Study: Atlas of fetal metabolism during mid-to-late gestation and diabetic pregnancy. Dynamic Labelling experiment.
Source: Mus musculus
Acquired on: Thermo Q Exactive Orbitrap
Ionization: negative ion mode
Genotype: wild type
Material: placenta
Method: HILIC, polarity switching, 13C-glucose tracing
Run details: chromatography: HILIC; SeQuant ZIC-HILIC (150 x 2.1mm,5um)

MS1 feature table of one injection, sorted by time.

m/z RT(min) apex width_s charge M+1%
155.9455 5.25 5.2e4 53 - -
223.0270 5.25 5.1e4 23 - -
222.0971 5.25 5.0e4 17 - -
182.0558 5.25 3.1e4 17 - -
345.0109 5.25 2.8e4 17 - -
210.0798 5.25 1.3e4 74 - -
75.0074 5.30 1.6e5 17 - -
174.9534 5.30 4.4e4 56 - -
197.9567 5.30 4.3e4 72 - -
264.0594 5.30 3.4e4 14 - -
359.1235 5.30 3.2e4 17 - -
156.9428 5.30 2.7e4 47 - -
410.0408 5.30 2.3e4 50 - -
199.9528 5.30 1.9e4 63 - -
158.0445 5.30 1.9e4 23 - -
110.0346 5.30 1.9e4 20 - -
297.0450 5.30 1.9e4 20 - -
469.0108 5.30 1.3e4 37 - -
371.9731 5.36 1.8e5 20 - -
259.1291 5.36 1.6e5 20 - -
293.9963 5.36 1.6e5 20 - -
198.9531 5.36 1.6e5 72 - -
149.0441 5.36 9.1e4 17 - -
251.0027 5.36 8.1e4 20 - -
450.9468 5.36 6.5e4 20 - -
390.9802 5.36 6.4e4 34 - -
391.0317 5.36 5.0e4 13 - -
213.0001 5.36 4.5e4 23 - -
292.1659 5.36 4.5e4 17 - -
199.0365 5.36 3.7e4 17 - -
194.9387 5.36 3.4e4 69 - -
232.9920 5.36 3.0e4 20 - -
298.0228 5.36 2.9e4 17 - -
217.0150 5.36 2.9e4 13 - -
402.1061 5.36 2.7e4 13 - -
138.9861 5.36 2.6e4 67 - -
155.0143 5.36 2.6e4 13 - -
290.0285 5.36 2.3e4 47 - -
314.8855 5.36 1.3e4 37 - -
94.9823 5.36 1.2e4 27 - -
157.0241 5.42 2.2e5 17 - -
113.0342 5.42 1.9e5 17 - -
265.0435 5.42 8.8e4 17 - -
392.0303 5.42 4.4e4 59 - -
259.9199 5.42 3.7e4 66 - -
219.0975 5.42 3.6e4 30 - -
308.1243 5.42 2.5e4 20 - -
387.9964 5.42 1.9e4 44 - -
105.9346 5.42 1.9e4 27 - -
279.9059 5.42 1.8e4 47 - -
219.0763 5.42 1.8e4 14 - -
297.9163 5.42 1.7e4 40 - -
389.9836 5.42 1.7e4 23 - -
281.9018 5.42 1.3e4 34 - -
439.8744 5.42 1.2e4 33 - -
224.0819 5.42 1.0e4 20 - -
215.0461 5.47 1.2e5 59 - -
377.1409 5.47 1.1e5 56 1 14
152.0218 5.47 8.9e4 17 - -
293.1135 5.47 6.6e4 20 - -
298.9126 5.47 6.4e4 60 - -
127.0750 5.47 6.1e4 24 - -
220.9351 5.47 6.1e4 66 - -
455.0836 5.47 5.7e4 17 - -
470.0073 5.47 5.0e4 63 - -
166.0604 5.47 4.2e4 99 - -
362.1130 5.47 3.6e4 13 - -
437.0728 5.47 3.4e4 14 - -
166.0472 5.47 3.0e4 43 - -
340.0685 5.47 2.8e4 13 - -
183.0399 5.47 2.8e4 14 - -
491.9891 5.47 2.4e4 53 - -
454.1488 5.47 2.2e4 14 - -
454.0867 5.47 2.2e4 14 - -
260.9172 5.47 2.1e4 63 - -
404.1663 5.47 2.0e4 40 - -
395.0889 5.47 1.8e4 33 - -
219.9389 5.47 1.7e4 53 - -
197.0808 5.47 1.6e4 34 - -
321.0104 5.47 1.5e4 44 - -
117.9272 5.47 1.4e4 34 - -
153.0908 5.47 1.3e4 84 - -
366.0338 5.47 1.3e4 44 - -
296.8759 5.47 1.2e4 17 - -
357.8830 5.47 1.2e4 34 - -
150.0408 5.53 2.0e5 17 - -
140.9849 5.53 1.9e5 72 - -
206.0457 5.53 1.5e5 59 - -
276.9308 5.53 8.0e4 69 - -
108.0188 5.53 7.8e4 17 - -
443.1228 5.53 7.0e4 20 - -
225.0982 5.53 5.6e4 13 - -
172.0227 5.53 3.8e4 23 - -
233.0768 5.53 3.8e4 20 - -
151.0186 5.53 3.7e4 13 - -
312.0104 5.53 3.4e4 44 - -
151.0301 5.53 2.6e4 13 - -
396.8637 5.53 2.1e4 53 - -
306.0755 5.53 2.1e4 61 - -
171.9990 5.53 1.8e4 60 - -
255.1090 5.53 1.7e4 17 - -
221.0804 5.53 1.6e4 14 - -
133.9903 5.53 1.5e4 47 - -
166.0626 5.53 1.4e4 50 - -
74.9894 5.53 1.4e4 49 - -
236.1238 5.53 1.3e4 52 - -
220.0816 5.58 2.1e5 17 - -
128.0703 5.58 1.0e5 17 - -
214.0823 5.58 7.5e4 14 - -
280.9021 5.58 7.2e4 56 - -
81.0444 5.58 6.7e4 14 - -
125.0342 5.58 6.5e4 20 - -
257.9239 5.58 5.6e4 69 - -
143.0448 5.58 5.4e4 17 - -
249.0066 5.58 5.1e4 17 - -
181.0355 5.58 4.9e4 14 - -
229.0707 5.58 3.6e4 136 - -
166.0459 5.58 3.6e4 72 - -
225.0540 5.58 3.0e4 46 - -
190.0708 5.58 2.4e4 24 - -
343.0623 5.58 2.3e4 43 - -
242.1025 5.58 2.3e4 139 - -
228.9309 5.58 2.2e4 40 - -
172.9913 5.58 2.1e4 60 - -
176.0553 5.58 2.0e4 20 - -
380.8611 5.58 1.7e4 37 - -
277.9305 5.58 1.4e4 60 - -
380.1848 5.58 1.2e4 40 - -
266.1505 5.58 1.1e4 17 - -
420.1686 5.58 1.0e4 27 - -
258.9202 5.64 2.1e5 69 - -
290.0875 5.64 6.5e4 16 - -
194.0671 5.64 5.5e4 16 - -
214.1074 5.64 4.4e4 26 - -
358.8792 5.64 4.1e4 50 1 25
320.8946 5.64 3.7e4 44 - -
122.9662 5.64 3.7e4 60 - -
279.0978 5.64 2.7e4 27 - -
440.8710 5.64 2.6e4 53 - -
380.9042 5.64 2.6e4 56 - -
171.0398 5.64 2.4e4 23 - -
188.9381 5.64 2.3e4 47 - -
204.9121 5.64 1.9e4 44 - -
292.8906 5.64 1.9e4 53 - -
250.0357 5.64 1.7e4 47 - -
299.9126 5.64 1.6e4 34 - -
216.0496 5.64 1.5e4 30 - -
156.9537 5.64 1.5e4 34 - -
96.9587 5.64 1.5e4 59 - -
261.0671 5.64 1.4e4 62 - -
141.0015 5.64 1.4e4 53 - -
471.0077 5.64 1.4e4 47 - -
155.0811 5.64 1.4e4 13 - -
105.0444 5.64 1.3e4 27 - -
313.0032 5.64 1.3e4 33 - -
310.9013 5.64 1.1e4 26 - -
187.0964 5.70 9.1e4 20 - -
207.0498 5.70 8.3e4 17 - -
355.0968 5.70 6.8e4 50 - -
286.9112 5.70 4.2e4 30 - -
258.1816 5.70 3.8e4 20 - -
328.9240 5.70 3.1e4 63 - -
335.9010 5.70 2.8e4 63 - -
179.0338 5.70 2.3e4 17 - -
286.1877 5.70 1.9e4 17 - -
202.0711 5.70 1.9e4 48 - -
127.0023 5.70 1.4e4 13 - -
379.9078 5.70 1.4e4 44 - -
224.0118 5.75 4.8e4 26 - -
240.0538 5.75 2.7e4 13 - -
272.0179 5.75 2.4e4 44 - -
140.9768 5.75 2.3e4 53 - -
233.9232 5.75 2.1e4 50 - -
288.9082 5.75 2.0e4 26 - -
134.8636 5.75 2.0e4 36 - -
125.0958 5.75 1.4e4 84 - -
433.1927 5.80 1.6e5 23 1 19
208.9919 5.80 8.8e4 13 - -
376.1172 5.80 8.8e4 16 - -
302.0542 5.80 6.1e4 16 - -
258.0743 5.80 5.8e4 16 - -
132.0652 5.80 5.8e4 20 - -
286.9695 5.80 5.2e4 13 - -
325.1430 5.80 4.4e4 13 - -
172.0134 5.80 4.1e4 13 - -
316.8786 5.80 1.7e4 20 - -
392.1665 5.80 1.6e4 13 - -
272.0881 5.80 1.2e4 30 - -
168.0765 5.86 1.9e5 16 - -
246.0563 5.86 1.4e5 29 - -
149.0441 5.86 1.3e5 16 - -
216.0979 5.86 1.3e5 16 - -
304.0655 5.86 9.9e4 16 - -
206.0659 5.86 7.2e4 16 - -
196.0638 5.86 7.0e4 29 - -
256.0585 5.86 6.9e4 36 - -
208.9847 5.86 6.7e4 33 - -
210.9305 5.86 5.7e4 33 - -
493.1707 5.86 5.6e4 13 - -
178.0708 5.86 5.3e4 16 - -
248.0532 5.86 5.1e4 29 - -
134.8933 5.86 3.1e4 19 - -
464.0336 5.86 3.0e4 13 - -
125.8990 5.86 2.8e4 77 - -
258.0556 5.86 2.8e4 29 - -
254.0147 5.86 2.6e4 39 - -
340.0416 5.86 2.4e4 13 - -
228.0081 5.86 1.9e4 13 - -
209.0895 5.86 1.9e4 56 - -
417.1788 5.86 1.8e4 33 - -
177.0393 5.86 1.6e4 20 - -
404.0481 5.86 1.5e4 13 - -
291.1203 5.86 1.5e4 13 - -
121.0506 5.86 1.5e4 63 - -
175.0711 5.92 1.7e5 20 - -
194.9047 5.92 1.6e5 43 - -
208.9335 5.92 1.4e5 33 - -
333.0113 5.92 6.7e4 16 - -
226.0116 5.92 4.6e4 29 - -
211.0827 5.92 3.6e4 16 - -
272.8824 5.92 3.4e4 43 - -
195.9047 5.92 2.7e4 53 - -
114.0580 5.92 2.5e4 13 - -
210.9815 5.92 2.2e4 33 - -
259.1291 5.97 1.6e5 20 - -
232.9237 5.97 1.5e5 43 - -
336.0319 5.97 1.3e5 13 - -
189.0029 5.97 1.1e5 60 - -
238.0243 5.97 1.1e5 13 - -
369.1088 5.97 1.1e5 13 - -
336.8975 5.97 1.1e5 63 1 26
242.0401 5.97 8.6e4 13 - -
218.0214 5.97 5.8e4 13 - -
413.1350 5.97 5.7e4 13 - -
290.0446 5.97 5.7e4 13 - -
406.9009 5.97 4.6e4 43 - -
342.1331 5.97 4.0e4 13 - -
455.0963 5.97 3.5e4 13 - -
215.1026 5.97 2.7e4 19 - -
302.1349 5.97 2.1e4 13 - -
131.0448 6.02 2.0e5 16 - -
245.0423 6.02 2.0e5 16 - -
163.0388 6.02 1.2e5 16 - -
124.0059 6.02 1.0e5 22 - -
391.5702 6.02 8.4e4 16 2 32
119.0489 6.02 5.7e4 16 - -
171.0762 6.02 4.2e4 41 - -
161.0554 6.02 1.8e4 13 - -
446.0958 6.02 1.6e4 13 - -
168.0124 6.02 1.6e4 13 - -
172.0603 6.02 1.2e4 26 - -
196.0966 6.02 1.2e4 32 - -
127.8960 6.02 1.1e4 33 - -
239.0026 6.07 1.9e5 13 - -
205.0818 6.07 1.2e5 25 - -
290.0673 6.07 1.0e5 12 - -
167.0119 6.07 5.8e4 13 - -
144.0652 6.07 5.0e4 28 - -
193.0706 6.07 4.6e4 16 - -
217.1183 6.07 4.4e4 16 - -
401.1550 6.07 3.3e4 13 - -
187.0712 6.07 2.0e4 13 - -
94.9761 6.07 1.7e4 84 - -
132.0288 6.13 1.0e5 15 - -
312.1115 6.13 7.9e4 18 - -
97.0258 6.13 4.7e4 28 - -
246.1087 6.13 4.5e4 22 - -
209.0656 6.13 4.5e4 12 - -
150.0158 6.13 2.9e4 18 - -
242.1137 6.13 2.6e4 12 - -
488.2632 6.13 2.2e4 12 - -
361.1244 6.13 1.6e4 12 - -
122.0315 6.13 1.5e4 37 - -
159.0761 6.18 2.1e5 12 - -
181.0470 6.18 1.8e5 18 - -
327.1586 6.18 1.8e5 24 1 13
141.0155 6.18 1.5e5 24 - -
277.0856 6.18 8.3e4 12 - -
185.0055 6.18 7.4e4 18 - -
172.0966 6.18 5.7e4 18 - -
220.0816 6.18 5.4e4 21 - -
137.0570 6.18 4.8e4 18 - -
216.0867 6.18 4.1e4 21 - -
708.3518 6.18 3.4e4 12 - -
234.0609 6.18 2.7e4 25 - -
237.0906 6.18 1.8e4 30 - -
78.9655 6.18 1.6e4 245 - -
292.1911 6.18 1.4e4 27 - -
203.1026 6.23 2.2e5 15 - -
206.1023 6.23 2.0e5 15 - -
130.0496 6.23 1.8e5 15 - -
118.0495 6.23 1.4e5 18 - -
745.4431 6.23 1.3e5 12 1 36
204.0866 6.23 1.3e5 15 - -
145.0605 6.23 1.3e5 15 - -
349.1604 6.23 1.1e5 12 - -
866.5157 6.23 1.1e5 12 1 42
241.0933 6.23 1.1e5 15 - -
116.0339 6.23 1.0e5 18 - -
206.0295 6.23 1.0e5 76 - -
383.2023 6.23 9.7e4 12 - -
743.4639 6.23 8.6e4 15 - -
190.0708 6.23 7.6e4 15 - -
282.0327 6.23 7.3e4 12 - -
132.0652 6.23 6.7e4 15 - -
343.1134 6.23 6.3e4 12 - -
88.0026 6.23 5.1e4 27 - -
290.0875 6.23 4.7e4 15 - -
256.0853 6.23 4.5e4 18 - -
367.1040 6.23 4.2e4 12 - -
201.0869 6.23 3.9e4 12 - -
347.0245 6.23 3.8e4 12 - -
244.1181 6.23 3.7e4 21 - -
175.0235 6.23 3.2e4 12 - -
330.2026 6.23 2.6e4 12 - -
258.1339 6.23 2.4e4 12 - -
162.0395 6.23 1.9e4 29 - -
105.0444 6.23 1.8e4 21 - -
97.0282 6.23 1.6e4 15 - -
360.1401 6.23 1.6e4 12 - -
207.1380 6.23 1.5e4 22 - -
122.0710 6.23 1.5e4 12 - -
182.9873 6.23 1.5e4 41 - -
177.0909 6.23 1.4e4 18 - -
128.0703 6.28 2.1e5 18 - -
236.0765 6.28 1.7e5 15 - -
703.4326 6.28 1.6e5 15 1 33
133.0129 6.28 1.6e5 27 - -
582.3590 6.28 1.4e5 15 - -
260.1496 6.28 1.3e5 12 - -
348.0859 6.28 1.1e5 15 - -
124.9866 6.28 1.0e5 18 - -
864.5369 6.28 9.7e4 15 - -
243.0612 6.28 9.4e4 15 - -
421.2544 6.28 9.2e4 15 - -
154.0608 6.28 9.0e4 18 - -
202.0822 6.28 8.4e4 12 - -
100.0390 6.28 6.3e4 12 - -
528.3121 6.28 5.5e4 12 - -
701.4533 6.28 5.2e4 12 - -
381.2230 6.28 5.1e4 12 - -
862.5578 6.28 4.8e4 12 - -
175.0600 6.28 2.5e4 28 - -
195.0498 6.28 2.1e4 12 - -
150.0659 6.28 1.5e4 35 - -
235.1330 6.28 1.4e4 18 - -
131.0812 6.33 9.1e4 12 - -
540.3484 6.33 7.7e4 12 - -
342.1184 6.33 5.7e4 15 - -
253.0921 6.33 4.2e4 15 - -
101.0270 6.33 3.9e4 12 - -
254.9324 6.33 3.5e4 12 - -
252.0651 6.33 3.2e4 24 - -
183.0262 6.33 3.0e4 18 - -
211.0384 6.33 2.5e4 12 - -
139.0376 6.33 1.9e4 81 - -
155.0812 6.33 1.6e4 21 - -
131.0700 6.33 1.4e4 87 - -
323.0781 6.38 1.8e5 18 - -
198.0705 6.38 1.2e5 15 - -
272.0535 6.38 3.7e4 16 - -
272.9432 6.43 1.7e5 9 - -
270.9452 6.43 1.7e5 9 - -
245.1133 6.43 1.2e5 18 - -
191.0549 6.43 9.3e4 18 - -
167.0104 6.43 6.7e4 12 - -
383.1133 6.43 5.9e4 12 - -
322.0820 6.43 4.6e4 15 - -
160.8406 6.48 2.0e5 23 - -
124.0138 6.48 1.9e5 16 - -
162.8377 6.48 1.9e5 23 - -
359.0469 6.48 1.7e5 12 - -
327.0559 6.48 1.4e5 16 - -
324.0980 6.48 1.1e5 10 - -
193.8144 6.48 1.1e5 13 - -
315.9836 6.48 9.2e4 16 - -
298.0228 6.48 9.0e4 16 - -
179.8405 6.48 5.9e4 13 - -
177.8434 6.48 5.8e4 13 - -
378.1047 6.48 5.3e4 34 - -
135.8933 6.48 5.0e4 13 - -
220.9920 6.48 4.3e4 12 - -
154.0165 6.48 3.1e4 12 - -
198.9531 6.53 2.1e5 23 - -
132.8665 6.53 1.7e5 19 - -
257.9239 6.53 1.6e5 16 - -
136.8902 6.53 1.4e5 16 - -
311.9111 6.53 1.3e5 13 - -
259.9199 6.53 1.3e5 13 - -
173.0807 6.53 1.0e5 13 - -
98.9654 6.53 9.9e4 13 - -
96.9207 6.53 9.5e4 13 - -
134.8637 6.53 9.1e4 19 - -
142.0496 6.53 8.0e4 19 - -
277.9305 6.53 7.4e4 13 - -
380.9044 6.53 4.8e4 13 - -
197.9568 6.53 4.7e4 20 - -
144.0288 6.53 4.0e4 34 - -
72.9917 6.53 3.7e4 92 - -
268.1045 6.53 3.4e4 13 - -
